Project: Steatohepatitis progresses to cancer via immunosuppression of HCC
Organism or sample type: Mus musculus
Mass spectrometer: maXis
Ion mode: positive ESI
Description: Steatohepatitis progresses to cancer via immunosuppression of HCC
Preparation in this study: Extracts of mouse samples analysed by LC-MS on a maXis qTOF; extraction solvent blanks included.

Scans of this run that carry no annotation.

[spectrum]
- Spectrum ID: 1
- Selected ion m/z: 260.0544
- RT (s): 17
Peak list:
86.0925 / 0.107
101.0174 / 0.053
115.0855 / 0.086
122.9258 / 0.053
130.0493 / 0.086
169.0647 / 0.073
169.9960 / 0.055
173.1285 / 0.052
189.1255 / 0.052
200.9990 / 0.053
203.0439 / 0.070
219.0407 / 0.105
242.1305 / 0.065
260.0535 / 1.000

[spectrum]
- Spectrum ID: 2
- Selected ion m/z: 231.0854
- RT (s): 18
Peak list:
86.0948 / 0.021
88.0739 / 0.013
100.0751 / 0.240
114.0686 / 0.011
114.0912 / 0.019
116.0685 / 0.013
128.0741 / 0.010
130.0854 / 0.020
184.1086 / 0.014
213.0900 / 0.021
213.1251 / 0.019
213.1655 / 0.052
215.1015 / 0.012
231.0847 / 1.000

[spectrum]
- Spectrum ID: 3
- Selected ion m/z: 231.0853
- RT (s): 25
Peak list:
86.0957 / 0.046
100.0738 / 0.044
120.0690 / 0.026
143.0220 / 0.020
152.0717 / 0.022
158.0801 / 0.025
170.0951 / 0.027
184.1233 / 0.021
190.9739 / 0.026
213.0967 / 0.040
215.1476 / 0.036
216.0883 / 0.021
229.1018 / 0.022
231.0846 / 1.000

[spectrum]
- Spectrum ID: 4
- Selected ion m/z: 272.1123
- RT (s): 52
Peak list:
110.0704 / 0.060
120.0797 / 0.060
137.0460 / 0.114
138.0487 / 0.083
172.0772 / 0.063
177.1617 / 0.088
182.0917 / 0.062
185.1225 / 0.088
225.0997 / 0.067
226.0739 / 0.069
240.0982 / 0.077
254.1052 / 0.076
254.1166 / 0.083
272.1134 / 1.000

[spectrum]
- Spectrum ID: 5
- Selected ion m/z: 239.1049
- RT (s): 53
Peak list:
101.0594 / 0.145
130.0862 / 0.154
136.0760 / 0.480
136.9845 / 0.154
138.0541 / 0.157
140.0362 / 1.000
151.0711 / 0.117
162.0508 / 0.145
193.1620 / 0.148
221.1333 / 0.197
224.0941 / 0.154
229.1275 / 0.117
230.1243 / 0.145
239.1053 / 0.520

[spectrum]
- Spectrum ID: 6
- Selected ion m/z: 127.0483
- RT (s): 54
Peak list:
84.9609 / 0.792
109.0257 / 0.217
109.0409 / 0.100
110.0212 / 0.092
110.0601 / 0.083
127.0477 / 1.000

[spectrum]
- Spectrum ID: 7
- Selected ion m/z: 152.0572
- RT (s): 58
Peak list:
109.0540 / 0.061
110.0347 / 0.067
110.0580 / 0.024
126.0540 / 0.033
133.0576 / 0.028
135.0315 / 0.075
136.0161 / 0.046
136.0445 / 0.028
141.0091 / 0.073
152.0591 / 1.000

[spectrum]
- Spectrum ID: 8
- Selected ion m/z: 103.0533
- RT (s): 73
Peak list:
77.0448 / 0.092
84.0793 / 0.057
84.9578 / 0.073
95.0490 / 0.076
103.0537 / 1.000

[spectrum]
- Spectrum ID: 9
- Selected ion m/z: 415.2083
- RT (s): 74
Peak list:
120.0833 / 0.163
126.0555 / 0.318
137.0471 / 0.646
138.0518 / 0.188
144.0663 / 0.322
166.0868 / 0.121
168.0628 / 0.072
186.0776 / 0.396
204.0890 / 1.000
205.0924 / 0.083
250.1018 / 0.110
250.1301 / 0.771
251.1307 / 0.094
252.1379 / 0.093

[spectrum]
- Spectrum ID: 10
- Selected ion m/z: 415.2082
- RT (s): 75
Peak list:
120.0806 / 0.066
126.0540 / 0.210
137.0462 / 0.462
138.0375 / 0.061
138.0552 / 0.228
144.0678 / 0.197
166.0885 / 0.127
168.0681 / 0.085
186.0761 / 0.354
204.0877 / 0.538
243.0389 / 0.063
250.1306 / 1.000
339.2208 / 0.060
413.2097 / 0.141

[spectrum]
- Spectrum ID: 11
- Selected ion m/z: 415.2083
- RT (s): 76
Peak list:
120.0803 / 0.111
126.0546 / 0.353
137.0449 / 0.938
138.0569 / 0.090
144.0651 / 0.398
166.0903 / 0.186
168.0663 / 0.117
186.0769 / 0.345
204.0892 / 0.729
250.1289 / 1.000
253.0991 / 0.095
265.1221 / 0.090
413.2039 / 0.082
413.2640 / 0.091

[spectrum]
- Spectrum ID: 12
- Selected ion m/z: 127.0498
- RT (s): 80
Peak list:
84.9620 / 1.000
102.9642 / 0.596
109.0287 / 0.327
111.0422 / 0.634

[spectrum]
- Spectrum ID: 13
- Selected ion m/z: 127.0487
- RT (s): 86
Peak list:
84.0423 / 0.050
84.9582 / 0.170
86.9405 / 0.026
102.9679 / 0.036
109.0354 / 0.051
110.0232 / 0.114
120.9848 / 0.048
127.0496 / 1.000

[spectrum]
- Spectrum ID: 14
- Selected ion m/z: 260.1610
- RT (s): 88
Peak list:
83.0617 / 0.241
84.0435 / 0.404
86.0953 / 0.410
101.0762 / 0.162
102.0539 / 0.138
129.1028 / 0.149
132.1023 / 0.329
170.0772 / 0.138
185.1302 / 0.147
197.1289 / 0.438
215.1419 / 0.160
242.1492 / 0.441
243.1337 / 1.000
252.1416 / 0.140

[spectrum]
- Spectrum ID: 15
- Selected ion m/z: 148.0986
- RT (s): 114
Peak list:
80.0499 / 0.009
102.0905 / 0.009
112.1100 / 0.012
113.0583 / 0.130
114.0633 / 0.011
126.0435 / 0.010
126.0660 / 0.090
126.0996 / 0.037
131.0514 / 0.010
132.9579 / 0.010
138.1082 / 0.017
140.0822 / 0.221
141.0859 / 0.016
148.0988 / 1.000

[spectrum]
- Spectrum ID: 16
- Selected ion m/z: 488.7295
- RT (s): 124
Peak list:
86.0951 / 0.144
120.0806 / 0.917
121.0840 / 0.106
162.0561 / 0.134
175.1192 / 0.091
208.0613 / 0.105
255.1438 / 0.087
272.1745 / 0.131
276.1356 / 0.144
343.2124 / 0.141
347.1676 / 0.107
424.7021 / 0.192
486.2586 / 0.147
488.7290 / 1.000

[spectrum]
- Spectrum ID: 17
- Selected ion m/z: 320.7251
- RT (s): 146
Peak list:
86.0959 / 0.167
120.0802 / 0.129
129.1029 / 0.316
143.1181 / 1.000
147.1126 / 0.130
149.0616 / 0.195
157.0988 / 0.112
166.0860 / 0.233
171.1141 / 0.583
191.0869 / 0.195
244.1678 / 0.597
284.1992 / 0.095
319.1728 / 0.143
320.7229 / 0.162

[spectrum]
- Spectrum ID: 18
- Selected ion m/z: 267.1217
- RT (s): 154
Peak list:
86.0975 / 0.087
121.0679 / 0.103
156.0741 / 0.068
161.1105 / 0.061
183.0627 / 0.051
191.1186 / 0.051
192.1017 / 0.055
208.1542 / 0.077
220.1332 / 0.096
222.0750 / 0.060
226.0836 / 0.058
239.1178 / 0.081
242.1214 / 0.072
267.1234 / 1.000

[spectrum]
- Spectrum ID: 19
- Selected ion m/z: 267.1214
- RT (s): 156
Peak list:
84.0792 / 0.101
86.0940 / 0.109
90.0575 / 0.051
147.0434 / 0.050
147.0771 / 0.056
163.0450 / 0.056
170.0974 / 0.054
220.1302 / 0.077
243.1208 / 0.054
243.1576 / 0.058
248.1326 / 0.054
249.1994 / 0.048
265.1980 / 0.084
267.1209 / 1.000

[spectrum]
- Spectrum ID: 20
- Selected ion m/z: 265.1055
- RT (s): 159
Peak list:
84.0775 / 0.062
120.0816 / 0.061
122.0708 / 0.057
130.0509 / 0.055
148.0788 / 0.039
149.0777 / 0.041
177.0654 / 0.051
189.0732 / 0.060
206.1043 / 0.069
218.1208 / 0.075
246.1231 / 0.068
249.1687 / 0.050
263.1465 / 0.060
265.1068 / 1.000

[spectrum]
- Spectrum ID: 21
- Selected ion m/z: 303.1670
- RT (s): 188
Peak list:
84.0800 / 0.546
133.0645 / 1.000
160.0813 / 0.235
173.0988 / 0.251
174.0549 / 0.223
180.1037 / 0.793
191.1074 / 0.381
239.1105 / 0.765
257.1712 / 0.239
258.1753 / 0.263
267.1423 / 0.279
294.1679 / 0.247
301.0948 / 0.251
301.2103 / 0.263

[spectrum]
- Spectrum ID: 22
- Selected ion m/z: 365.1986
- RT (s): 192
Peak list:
84.0798 / 0.258
86.0590 / 0.271
86.0943 / 0.421
157.0957 / 0.240
208.1351 / 0.313
283.1756 / 0.292
301.1829 / 0.421
302.1613 / 0.335
329.1695 / 0.266
348.1526 / 0.275
348.2157 / 0.313
363.1768 / 0.464
363.2281 / 0.292
365.1952 / 1.000

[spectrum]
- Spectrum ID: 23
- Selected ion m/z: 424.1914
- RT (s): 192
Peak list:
86.0948 / 0.123
124.0740 / 0.135
132.1084 / 0.056
138.0911 / 0.056
180.1032 / 1.000
181.1046 / 0.102
303.1717 / 0.865
304.1765 / 0.131
330.6918 / 0.076
331.1997 / 0.046
366.2168 / 0.045
421.8908 / 0.040
422.2269 / 0.095
422.2728 / 0.044

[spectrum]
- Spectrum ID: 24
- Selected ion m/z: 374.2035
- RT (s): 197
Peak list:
86.0941 / 0.225
129.1027 / 0.102
136.0749 / 0.094
149.0931 / 0.094
181.0857 / 0.102
202.1080 / 0.112
231.1310 / 0.094
242.0960 / 0.087
257.1504 / 0.085
354.2716 / 0.105
372.1491 / 0.115
372.2287 / 0.295
372.2727 / 1.000
374.2012 / 0.142

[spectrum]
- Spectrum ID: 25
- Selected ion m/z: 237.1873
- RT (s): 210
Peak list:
85.0615 / 0.660
89.0600 / 0.660
95.0827 / 0.700
107.0841 / 1.000
123.1168 / 0.900
134.0577 / 0.640
135.0722 / 0.700
150.0933 / 0.740
176.1554 / 0.700
188.1496 / 0.740
189.0689 / 0.760
201.0595 / 0.740
206.1356 / 0.740
219.1748 / 0.820

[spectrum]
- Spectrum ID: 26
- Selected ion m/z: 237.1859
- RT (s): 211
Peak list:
81.0697 / 0.152
95.0835 / 0.105
121.1027 / 0.114
127.0752 / 0.093
139.1079 / 0.101
157.1243 / 0.085
191.1190 / 0.170
202.1401 / 0.069
213.1502 / 0.085
219.1827 / 0.081
224.1777 / 0.095
227.1512 / 0.091
229.0756 / 0.075
237.1848 / 1.000

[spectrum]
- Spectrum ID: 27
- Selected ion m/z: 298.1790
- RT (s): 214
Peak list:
94.0772 / 0.473
107.0490 / 0.618
116.0710 / 0.671
137.0590 / 0.789
253.1952 / 0.960
254.1750 / 0.526
254.2059 / 0.579
255.1698 / 0.513
257.2641 / 0.645
265.1439 / 0.605
267.1304 / 0.842
281.0779 / 0.473
285.1314 / 0.855
296.1884 / 1.000

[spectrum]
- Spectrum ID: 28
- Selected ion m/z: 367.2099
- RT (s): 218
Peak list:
120.0790 / 0.103
121.0707 / 0.102
227.1456 / 0.113
269.1196 / 0.109
275.1465 / 0.111
330.1275 / 0.120
331.1846 / 0.120
347.1854 / 0.118
348.2184 / 0.158
349.2418 / 0.120
365.1476 / 0.115
365.2008 / 0.414
365.2466 / 0.103
367.2055 / 1.000

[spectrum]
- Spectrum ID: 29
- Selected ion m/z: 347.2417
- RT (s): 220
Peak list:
81.0675 / 0.679
86.0952 / 1.000
119.0869 / 0.753
154.0515 / 0.765
170.1011 / 0.654
194.1329 / 0.642
215.1107 / 0.716
223.1439 / 0.654
230.0681 / 0.778
277.2183 / 0.802
293.2046 / 0.864
295.0984 / 0.703
345.1888 / 0.765
345.2886 / 0.728

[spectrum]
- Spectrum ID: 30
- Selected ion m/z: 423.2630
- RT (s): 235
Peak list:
116.0691 / 0.295
125.0963 / 0.348
166.0841 / 0.338
167.1072 / 0.788
185.1195 / 0.647
203.1288 / 1.000
221.1345 / 0.391
260.1286 / 0.329
292.1966 / 0.290
404.2625 / 0.343
405.2674 / 0.372
421.2164 / 0.444
421.2821 / 0.845
423.2684 / 0.633

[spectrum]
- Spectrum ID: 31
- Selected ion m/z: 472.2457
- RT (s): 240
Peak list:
86.0924 / 0.138
147.1183 / 0.110
168.0672 / 0.119
180.1034 / 1.000
181.1067 / 0.134
303.1765 / 0.178
347.1647 / 0.278
452.1693 / 0.105
452.2791 / 0.100
469.2453 / 0.125
469.3058 / 0.257
470.2640 / 0.161
470.3330 / 0.184
472.2486 / 0.500

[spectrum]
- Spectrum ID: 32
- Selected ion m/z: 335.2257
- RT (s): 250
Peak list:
84.0787 / 0.514
86.0944 / 1.000
95.0836 / 0.645
200.1518 / 0.486
216.1017 / 0.542
269.1939 / 0.832
274.2153 / 0.841
291.1668 / 0.822
312.1711 / 0.589
315.2017 / 0.495
333.1633 / 0.635
333.1910 / 0.663
333.2151 / 0.934
333.2810 / 0.580

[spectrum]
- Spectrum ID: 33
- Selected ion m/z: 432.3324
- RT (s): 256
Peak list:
110.0702 / 0.100
118.0851 / 0.929
119.0906 / 0.160
120.0664 / 0.140
175.0867 / 0.072
199.1423 / 0.084
202.0904 / 0.093
403.2033 / 0.096
413.2182 / 0.122
414.2311 / 0.071
415.2211 / 0.078
415.2521 / 0.085
430.2574 / 0.190
432.3317 / 1.000

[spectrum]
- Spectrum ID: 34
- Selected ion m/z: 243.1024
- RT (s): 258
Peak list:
84.0788 / 0.078
107.0308 / 0.094
107.0469 / 0.490
123.0447 / 0.688
133.0660 / 0.936
134.0677 / 0.194
149.0615 / 0.286
168.0595 / 0.092
182.0927 / 0.084
196.1445 / 0.084
198.1637 / 0.100
202.0528 / 0.092
226.9327 / 0.089
243.1048 / 1.000

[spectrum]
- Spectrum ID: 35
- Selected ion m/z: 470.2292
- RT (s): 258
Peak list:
158.1192 / 0.141
201.1605 / 0.075
265.1927 / 0.073
303.0532 / 0.094
317.1486 / 0.077
345.1462 / 1.000
346.1522 / 0.187
423.1617 / 0.098
455.3102 / 0.088
457.2831 / 0.069
467.2784 / 0.093
467.2896 / 0.089
468.3075 / 0.268
470.2315 / 0.514

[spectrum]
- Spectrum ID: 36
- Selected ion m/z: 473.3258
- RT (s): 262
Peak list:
107.0849 / 0.355
110.0699 / 0.384
114.0688 / 0.369
157.0971 / 0.384
185.1336 / 0.419
287.1385 / 0.517
345.1441 / 0.941
346.1443 / 0.591
455.3116 / 0.448
470.2739 / 0.369
471.2372 / 0.896
471.3161 / 0.365
471.3569 / 0.581
473.3217 / 1.000

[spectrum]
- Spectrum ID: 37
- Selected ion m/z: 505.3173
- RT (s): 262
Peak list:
147.1177 / 0.307
171.1168 / 0.265
183.1169 / 0.268
261.1507 / 0.419
301.1824 / 0.408
451.2839 / 0.327
469.2946 / 0.408
487.3025 / 0.524
488.2983 / 0.357
489.3497 / 0.265
502.2847 / 0.480
503.2769 / 0.583
503.3325 / 0.395
505.3147 / 1.000

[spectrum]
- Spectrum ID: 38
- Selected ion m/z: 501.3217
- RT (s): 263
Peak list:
86.0961 / 0.686
145.1009 / 0.811
173.1324 / 0.526
179.0991 / 0.548
185.1356 / 0.511
217.1628 / 0.540
221.1545 / 0.664
386.2406 / 0.869
483.3369 / 0.569
487.3319 / 0.650
498.3228 / 0.993
499.2329 / 0.613
499.2672 / 0.657
499.3069 / 1.000

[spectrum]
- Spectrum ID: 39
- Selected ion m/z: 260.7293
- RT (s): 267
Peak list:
95.0846 / 0.391
99.0820 / 0.380
107.0866 / 1.000
202.1797 / 0.391
203.1065 / 0.424
206.1308 / 0.641
213.1818 / 0.402
213.9481 / 0.620
226.1104 / 0.413
230.0985 / 0.478
234.2050 / 0.630
243.2214 / 0.707
250.1544 / 0.391
259.0791 / 0.489

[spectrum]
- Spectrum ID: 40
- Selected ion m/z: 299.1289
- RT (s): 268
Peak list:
107.0481 / 1.000
133.0641 / 0.997
134.0619 / 0.184
145.0655 / 0.389
149.0592 / 0.290
159.0784 / 0.219
206.1034 / 0.163
209.1366 / 0.170
263.1108 / 0.710
264.1108 / 0.180
281.1207 / 0.625
282.1230 / 0.166
297.1663 / 0.353
297.2657 / 0.163

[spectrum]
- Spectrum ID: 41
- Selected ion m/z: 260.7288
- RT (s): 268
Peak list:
83.0831 / 0.388
109.0968 / 0.274
130.0900 / 0.229
139.1173 / 0.210
141.0541 / 0.217
165.1302 / 0.217
175.1486 / 0.210
179.1502 / 0.465
206.1740 / 0.510
225.1519 / 0.293
241.1131 / 0.204
242.1303 / 0.217
243.2207 / 1.000
259.1329 / 0.248

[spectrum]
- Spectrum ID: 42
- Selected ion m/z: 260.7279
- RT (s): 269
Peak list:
123.1137 / 0.161
142.0781 / 0.161
147.1190 / 0.333
152.1302 / 0.199
184.0848 / 0.177
190.0963 / 0.226
208.1853 / 0.253
214.1232 / 0.161
230.0956 / 0.253
236.0478 / 0.172
243.2212 / 1.000
246.2470 / 0.183
249.2073 / 0.172
259.1403 / 0.220

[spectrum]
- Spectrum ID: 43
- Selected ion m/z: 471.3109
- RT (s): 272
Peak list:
133.1011 / 0.818
147.1151 / 0.550
157.1022 / 0.439
158.1167 / 0.803
161.1335 / 0.621
171.1165 / 0.626
187.1512 / 0.682
453.2970 / 0.778
454.3005 / 0.465
468.3155 / 0.626
469.1656 / 0.545
469.2293 / 0.662
469.3040 / 0.490
471.3106 / 1.000

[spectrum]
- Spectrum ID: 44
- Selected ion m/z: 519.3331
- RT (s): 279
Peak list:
159.1173 / 0.553
173.1334 / 0.817
175.1492 / 0.587
187.1491 / 0.813
419.2964 / 0.630
437.3104 / 0.591
439.3254 / 0.677
455.3219 / 0.813
483.3085 / 0.945
485.3214 / 0.970
501.3239 / 0.804
503.3405 / 0.859
517.3139 / 1.000
519.3264 / 0.851

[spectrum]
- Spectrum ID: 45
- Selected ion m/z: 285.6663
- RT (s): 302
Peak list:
119.0871 / 0.162
161.1313 / 0.154
206.1156 / 0.303
215.1224 / 0.756
224.1262 / 1.000
233.1334 / 0.659
234.1362 / 0.202
242.1381 / 0.460
251.1426 / 0.366
254.1508 / 0.226
260.1490 / 0.564
263.1479 / 0.154
272.1577 / 0.562
274.1600 / 0.239

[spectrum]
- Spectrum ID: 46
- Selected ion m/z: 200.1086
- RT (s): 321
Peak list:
77.0376 / 0.075
84.9538 / 0.158
95.0841 / 0.092
109.0525 / 0.192
113.9594 / 0.100
158.9636 / 0.117
185.0789 / 0.112
200.1107 / 1.000

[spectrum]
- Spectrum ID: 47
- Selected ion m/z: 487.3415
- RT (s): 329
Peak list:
147.1183 / 0.584
149.0958 / 0.719
159.1186 / 0.608
161.1336 / 0.507
173.1338 / 0.703
187.1501 / 0.811
205.1619 / 0.650
213.1642 / 0.665
441.3005 / 0.527
441.3395 / 0.700
469.2924 / 0.492
473.3286 / 0.742
485.2917 / 1.000
485.3427 / 0.492

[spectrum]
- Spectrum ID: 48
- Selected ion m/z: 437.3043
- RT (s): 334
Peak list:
123.0543 / 0.086
132.0909 / 0.079
144.1035 / 0.116
147.1193 / 0.073
159.1163 / 0.139
160.1189 / 0.117
161.1349 / 0.091
185.1328 / 0.117
201.1681 / 0.135
289.1830 / 0.097
418.2620 / 0.082
435.2644 / 0.107
435.3158 / 0.124
437.3019 / 1.000

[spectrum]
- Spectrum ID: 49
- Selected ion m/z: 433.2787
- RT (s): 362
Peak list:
133.0641 / 0.386
137.0455 / 0.714
147.1156 / 0.208
149.1364 / 0.282
161.1302 / 0.211
297.1361 / 0.250
413.3050 / 0.325
414.2476 / 0.188
415.2711 / 0.409
430.3056 / 0.234
431.2827 / 0.286
431.3193 / 0.188
431.3556 / 0.185
433.2843 / 1.000

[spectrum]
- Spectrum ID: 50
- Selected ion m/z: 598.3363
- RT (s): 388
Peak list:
162.0549 / 0.487
163.0582 / 0.043
190.0504 / 0.138
192.0635 / 0.070
208.0623 / 1.000
209.0638 / 0.047
336.2595 / 0.042
355.2615 / 0.289
356.2682 / 0.084
562.3091 / 0.061
577.3454 / 0.043
580.3280 / 0.123
595.4014 / 0.041
596.3359 / 0.051

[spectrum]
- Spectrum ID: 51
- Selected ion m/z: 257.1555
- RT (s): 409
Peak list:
107.0852 / 0.100
170.0795 / 0.175
178.0927 / 0.108
189.1145 / 0.096
216.1299 / 0.189
225.1342 / 1.000
233.1315 / 0.260
234.1403 / 0.723
237.1392 / 0.121
239.1479 / 0.128
243.1436 / 0.164
246.1497 / 0.255
253.1131 / 0.106
255.1566 / 0.136

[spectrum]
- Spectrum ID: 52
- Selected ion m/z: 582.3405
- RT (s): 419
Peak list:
146.0603 / 0.458
147.0616 / 0.071
155.0117 / 0.061
174.0567 / 0.279
192.0668 / 1.000
193.0681 / 0.139
199.1478 / 0.050
239.1763 / 0.054
254.2054 / 0.048
355.2628 / 0.310
356.2674 / 0.082
546.3114 / 0.059
564.3311 / 0.050
580.3893 / 0.083

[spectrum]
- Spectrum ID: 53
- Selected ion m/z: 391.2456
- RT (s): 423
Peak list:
111.0822 / 0.041
161.1351 / 0.055
163.1471 / 0.060
167.0729 / 0.067
223.1712 / 0.062
245.1195 / 0.042
262.2309 / 0.042
274.2270 / 0.045
343.2235 / 0.061
371.2200 / 0.038
372.2324 / 0.059
389.2349 / 0.094
389.3217 / 0.054
391.2432 / 1.000

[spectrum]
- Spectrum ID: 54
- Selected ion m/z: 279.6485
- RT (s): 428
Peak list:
86.0942 / 0.154
87.0984 / 0.127
125.0007 / 0.182
136.9333 / 0.321
154.9444 / 0.239
179.0389 / 0.135
180.9549 / 0.189
184.0745 / 0.340
219.0699 / 0.139
240.1019 / 1.000
256.1550 / 0.224
258.0402 / 0.166
267.1409 / 0.262
270.1501 / 0.359

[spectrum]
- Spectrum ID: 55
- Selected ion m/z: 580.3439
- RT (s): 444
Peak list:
81.0687 / 0.283
107.0851 / 0.144
122.0628 / 0.130
158.0812 / 0.230
162.0224 / 0.299
179.0480 / 0.295
184.0755 / 0.191
233.0607 / 0.220
308.0934 / 0.390
313.2825 / 0.228
423.7606 / 0.193
528.3008 / 0.124
578.4250 / 0.183
580.3420 / 1.000

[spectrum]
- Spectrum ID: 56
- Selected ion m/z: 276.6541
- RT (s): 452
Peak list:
85.1019 / 0.608
109.1001 / 0.549
121.0996 / 0.510
123.1173 / 0.569
136.9321 / 0.471
167.0198 / 0.529
167.0431 / 0.667
181.0256 / 0.431
184.0709 / 0.529
198.9725 / 0.569
213.9436 / 0.588
220.0776 / 0.549
268.1545 / 1.000
268.3271 / 0.510

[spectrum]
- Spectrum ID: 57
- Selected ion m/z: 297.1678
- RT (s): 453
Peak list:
85.1010 / 1.000
95.0820 / 0.867
125.0001 / 0.511
180.9528 / 0.444
184.0693 / 0.467
198.9642 / 0.533
237.9974 / 0.556
238.1530 / 0.400
270.9767 / 0.544
277.1575 / 0.922
277.2208 / 0.567
285.0813 / 0.444
286.1601 / 0.467
295.3210 / 0.378

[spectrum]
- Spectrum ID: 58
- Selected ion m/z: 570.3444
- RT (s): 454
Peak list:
122.0603 / 0.443
140.0712 / 0.152
158.0816 / 0.568
176.0921 / 0.375
184.0746 / 0.335
220.0387 / 0.166
276.0634 / 0.186
516.3074 / 1.000
517.3081 / 0.172
518.3168 / 0.064
534.3187 / 0.174
552.3252 / 0.059
568.3392 / 0.141
570.3428 / 0.954

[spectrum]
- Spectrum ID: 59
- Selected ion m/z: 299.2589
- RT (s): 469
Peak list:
93.0690 / 0.732
95.0850 / 0.871
97.1017 / 0.792
109.0996 / 0.891
111.1162 / 0.851
119.0872 / 0.693
149.1322 / 0.842
161.1341 / 0.980
184.0750 / 1.000
189.1597 / 0.673
280.2335 / 0.911
290.1625 / 0.782
297.2398 / 0.911
299.2623 / 0.732

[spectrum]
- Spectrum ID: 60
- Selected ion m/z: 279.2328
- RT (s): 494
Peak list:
99.0816 / 0.103
121.0993 / 0.087
137.1315 / 0.099
165.1283 / 0.145
173.1284 / 0.091
184.0738 / 0.091
187.1444 / 0.095
209.1507 / 0.091
225.1833 / 0.087
240.1033 / 0.097
243.2133 / 0.093
261.2278 / 0.093
262.2191 / 0.091
279.2325 / 1.000

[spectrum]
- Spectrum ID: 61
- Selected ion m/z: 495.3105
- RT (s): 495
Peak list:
83.0853 / 0.050
97.0991 / 0.061
98.9841 / 0.220
104.1065 / 0.194
155.0100 / 1.000
156.0150 / 0.058
173.0222 / 0.279
184.0742 / 0.370
229.0465 / 0.401
247.0596 / 0.118
327.2898 / 0.239
339.2850 / 0.074
421.2698 / 0.049
495.3110 / 0.495

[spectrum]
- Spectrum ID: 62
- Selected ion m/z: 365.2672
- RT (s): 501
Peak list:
79.0513 / 0.048
81.0689 / 0.065
83.0853 / 0.046
107.0639 / 0.046
124.0443 / 0.050
149.0603 / 0.048
163.0725 / 0.046
279.1641 / 0.046
345.2783 / 0.061
345.3315 / 0.051
349.9352 / 0.046
363.2509 / 0.816
363.3384 / 0.180
365.2685 / 1.000

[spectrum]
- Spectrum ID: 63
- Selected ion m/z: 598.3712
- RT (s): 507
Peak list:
122.0598 / 0.544
140.0706 / 0.154
158.0814 / 0.467
176.0923 / 0.292
220.0375 / 0.277
265.2532 / 0.100
276.0646 / 0.200
283.2643 / 0.428
466.3334 / 0.069
544.3402 / 1.000
545.3430 / 0.311
546.3463 / 0.107
562.3430 / 0.100
598.3714 / 0.894

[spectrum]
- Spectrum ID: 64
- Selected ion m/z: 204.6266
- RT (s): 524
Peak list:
85.0975 / 0.114
100.9902 / 0.094
112.9898 / 0.111
118.9998 / 0.094
123.1204 / 0.183
131.0031 / 0.929
135.1156 / 0.214
137.0150 / 0.100
149.0118 / 0.634
150.0121 / 0.117
167.0224 / 0.340
193.1196 / 1.000
194.1196 / 0.097
202.1251 / 0.146

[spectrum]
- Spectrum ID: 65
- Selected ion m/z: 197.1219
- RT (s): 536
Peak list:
81.0685 / 0.168
95.0849 / 0.188
98.0547 / 0.148
119.0844 / 0.128
123.1239 / 0.128
124.1217 / 0.184
131.0028 / 0.940
137.1355 / 0.136
147.1199 / 0.092
149.0136 / 1.000
152.0795 / 0.168
161.1354 / 0.116
167.0227 / 0.464
172.0333 / 0.100

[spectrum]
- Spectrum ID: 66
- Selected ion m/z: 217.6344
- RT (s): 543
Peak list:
79.0533 / 0.146
81.0674 / 0.168
95.0842 / 0.287
109.1001 / 0.149
119.0845 / 0.084
123.1144 / 0.135
131.0016 / 0.873
149.0151 / 0.680
161.1296 / 0.098
167.0233 / 0.258
175.1459 / 0.133
175.9245 / 0.084
197.1207 / 0.867
206.1248 / 1.000

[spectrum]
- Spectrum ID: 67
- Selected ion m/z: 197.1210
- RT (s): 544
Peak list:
81.0679 / 0.169
87.0807 / 0.128
95.0836 / 0.424
107.0835 / 0.107
110.1041 / 0.090
121.1006 / 0.238
131.0010 / 0.724
134.9931 / 0.093
149.0117 / 1.000
150.0106 / 0.107
153.1269 / 0.152
167.0239 / 0.710
175.1486 / 0.159
197.1221 / 0.624

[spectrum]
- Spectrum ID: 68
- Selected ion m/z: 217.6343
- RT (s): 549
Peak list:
81.0685 / 0.111
95.0846 / 0.092
109.1027 / 0.058
123.1147 / 0.076
131.0023 / 0.601
149.0125 / 0.382
151.0151 / 0.049
151.1628 / 0.041
167.0235 / 0.215
197.0781 / 0.075
197.1213 / 1.000
199.1199 / 0.059
201.8011 / 0.045
206.1257 / 0.908

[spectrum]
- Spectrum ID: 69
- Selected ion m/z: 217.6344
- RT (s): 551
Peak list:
81.0678 / 0.080
83.0844 / 0.050
131.0014 / 0.401
149.0123 / 0.410
167.0245 / 0.197
175.1473 / 0.053
183.9096 / 0.043
197.0898 / 0.073
197.1205 / 0.609
206.1254 / 1.000
207.1294 / 0.041

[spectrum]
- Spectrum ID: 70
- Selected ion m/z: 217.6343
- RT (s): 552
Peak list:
95.0840 / 0.067
107.0867 / 0.048
112.9902 / 0.051
119.0024 / 0.059
131.0031 / 0.247
149.0115 / 0.430
167.0262 / 0.118
197.1199 / 1.000
197.8362 / 0.042
198.1237 / 0.061
206.1251 / 0.522
207.1344 / 0.073

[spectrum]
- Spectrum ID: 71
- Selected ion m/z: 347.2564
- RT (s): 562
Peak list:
81.0675 / 0.055
109.0977 / 0.104
151.0964 / 0.053
174.1362 / 0.090
303.9666 / 0.063
310.2158 / 0.061
313.1851 / 0.055
326.9908 / 0.092
330.6530 / 0.074
337.2167 / 0.055
338.2462 / 0.063
345.2316 / 0.070
345.7146 / 0.068
347.2528 / 1.000

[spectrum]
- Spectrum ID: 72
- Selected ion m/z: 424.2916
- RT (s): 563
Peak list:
83.0839 / 0.051
98.9828 / 0.125
111.1154 / 0.054
127.0168 / 0.044
155.0108 / 0.491
183.0422 / 1.000
184.0455 / 0.049
297.2810 / 0.090
424.2894 / 0.041

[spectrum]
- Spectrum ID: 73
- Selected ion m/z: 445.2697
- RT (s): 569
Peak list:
121.0652 / 0.085
138.0884 / 0.032
148.9996 / 0.075
149.0967 / 0.032
151.0762 / 0.129
165.0908 / 0.042
203.1545 / 0.036
205.0228 / 0.026
337.2792 / 0.030
338.2763 / 0.025
443.2573 / 0.029
443.3135 / 0.420
443.3582 / 0.074
445.2697 / 1.000

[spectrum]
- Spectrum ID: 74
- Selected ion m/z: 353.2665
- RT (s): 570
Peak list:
85.0979 / 0.036
90.0535 / 0.054
116.0707 / 0.030
145.0184 / 0.033
145.0946 / 0.048
201.1296 / 0.033
212.1394 / 0.039
221.1606 / 0.040
265.2446 / 0.033
333.2009 / 0.037
350.7686 / 0.044
351.2499 / 0.042
351.7162 / 0.046
353.2662 / 1.000

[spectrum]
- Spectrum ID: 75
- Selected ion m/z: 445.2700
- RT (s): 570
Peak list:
98.9839 / 0.029
121.0636 / 0.024
148.9986 / 0.023
149.1301 / 0.026
151.0752 / 0.036
191.1066 / 0.057
205.0263 / 0.060
339.2901 / 0.034
427.3301 / 0.032
427.3571 / 0.029
442.3817 / 0.053
443.2612 / 0.052
443.3145 / 0.502
445.2691 / 1.000

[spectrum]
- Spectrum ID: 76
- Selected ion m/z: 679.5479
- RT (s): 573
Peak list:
349.2722 / 0.429
350.2668 / 0.124
353.2670 / 1.000
354.2689 / 0.111
515.3994 / 0.046

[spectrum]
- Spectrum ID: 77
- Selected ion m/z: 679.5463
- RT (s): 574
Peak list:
349.2720 / 0.512
350.2711 / 0.134
353.2668 / 1.000
354.2702 / 0.115

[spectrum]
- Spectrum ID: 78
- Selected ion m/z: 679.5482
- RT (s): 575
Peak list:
349.2720 / 0.515
350.2729 / 0.146
353.2670 / 1.000
354.2706 / 0.107

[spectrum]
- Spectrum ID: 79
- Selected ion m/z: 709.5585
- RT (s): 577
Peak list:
349.2748 / 0.049
353.2677 / 1.000
354.2725 / 0.209
363.2677 / 0.045
377.2659 / 0.051
379.2828 / 0.893
380.2867 / 0.178

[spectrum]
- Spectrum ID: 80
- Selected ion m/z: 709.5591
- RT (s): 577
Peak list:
349.2698 / 0.043
353.2677 / 1.000
354.2709 / 0.199
379.2839 / 0.919
380.2858 / 0.196

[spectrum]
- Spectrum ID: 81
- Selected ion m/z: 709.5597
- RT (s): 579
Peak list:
353.2671 / 1.000
354.2704 / 0.218
363.2687 / 0.041
379.2829 / 0.836
380.2870 / 0.198

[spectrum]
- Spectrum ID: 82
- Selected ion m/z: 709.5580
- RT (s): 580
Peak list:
349.2694 / 0.045
350.2728 / 0.041
353.2671 / 1.000
354.2715 / 0.190
379.2832 / 0.820
380.2861 / 0.177

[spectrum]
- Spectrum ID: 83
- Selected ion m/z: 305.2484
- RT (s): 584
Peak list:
93.0674 / 0.182
121.1014 / 0.234
131.0853 / 0.219
147.1163 / 0.178
151.1463 / 0.163
153.0898 / 0.145
161.1318 / 0.191
179.1094 / 0.166
189.1252 / 0.141
207.1373 / 0.194
217.1635 / 0.148
235.1674 / 0.160
287.2457 / 0.203
305.2508 / 1.000

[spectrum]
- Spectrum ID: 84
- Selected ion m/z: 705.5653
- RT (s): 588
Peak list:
184.0738 / 0.105
345.2433 / 0.109
346.2420 / 0.094
349.2725 / 1.000
350.2754 / 0.200
379.2835 / 0.149
380.2870 / 0.050

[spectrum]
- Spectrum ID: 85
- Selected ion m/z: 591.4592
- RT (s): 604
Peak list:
104.1063 / 0.034
184.0752 / 0.034
293.2119 / 0.078
321.2420 / 0.063
447.2135 / 0.057
460.2175 / 0.036
461.2297 / 0.035
505.2237 / 0.040
519.2364 / 0.030
533.2535 / 0.111
534.2572 / 0.066
588.4326 / 0.058
589.4631 / 0.038
591.4602 / 1.000

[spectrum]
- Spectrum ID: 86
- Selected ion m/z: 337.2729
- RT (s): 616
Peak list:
95.0871 / 0.006
123.0935 / 0.015
133.1030 / 0.008
199.1812 / 0.006
260.8075 / 0.006
294.2924 / 0.007
298.3143 / 0.015
309.0936 / 0.007
317.2988 / 0.010
320.2610 / 0.011
331.2244 / 0.010
335.2654 / 0.018
335.2979 / 0.016
337.2720 / 1.000

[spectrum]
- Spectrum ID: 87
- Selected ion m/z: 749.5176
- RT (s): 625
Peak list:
184.0737 / 0.562
313.2753 / 0.089
365.2643 / 0.115
393.3009 / 0.110
407.2437 / 0.125
408.2451 / 0.052
417.2966 / 0.052
418.3306 / 0.139
605.5518 / 0.278
606.5596 / 0.138
607.5504 / 0.071
746.5702 / 0.258
747.5806 / 0.181
749.5161 / 1.000

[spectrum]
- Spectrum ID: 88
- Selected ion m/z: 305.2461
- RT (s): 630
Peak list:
162.0532 / 0.085
212.2581 / 0.071
226.1118 / 0.060
265.2510 / 0.054
286.2645 / 0.054
303.2316 / 0.108
303.2645 / 0.043
305.2446 / 1.000

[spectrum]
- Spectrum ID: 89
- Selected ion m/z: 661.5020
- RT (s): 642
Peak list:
138.1435 / 0.032
297.2400 / 0.030
322.1901 / 0.035
337.2393 / 0.143
352.1951 / 0.033
520.4733 / 0.046
551.3250 / 0.031
552.3316 / 0.032
658.4246 / 0.044
658.4723 / 0.108
658.5541 / 0.052
659.4100 / 0.048
659.4811 / 0.129
661.5001 / 1.000

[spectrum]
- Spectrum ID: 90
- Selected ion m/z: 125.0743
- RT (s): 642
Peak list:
78.0302 / 1.000
106.0313 / 0.963
115.9623 / 0.519

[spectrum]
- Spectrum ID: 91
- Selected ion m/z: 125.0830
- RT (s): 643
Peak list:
78.0321 / 0.095
102.9695 / 0.087
115.9696 / 0.153
117.9599 / 0.099
125.0800 / 1.000
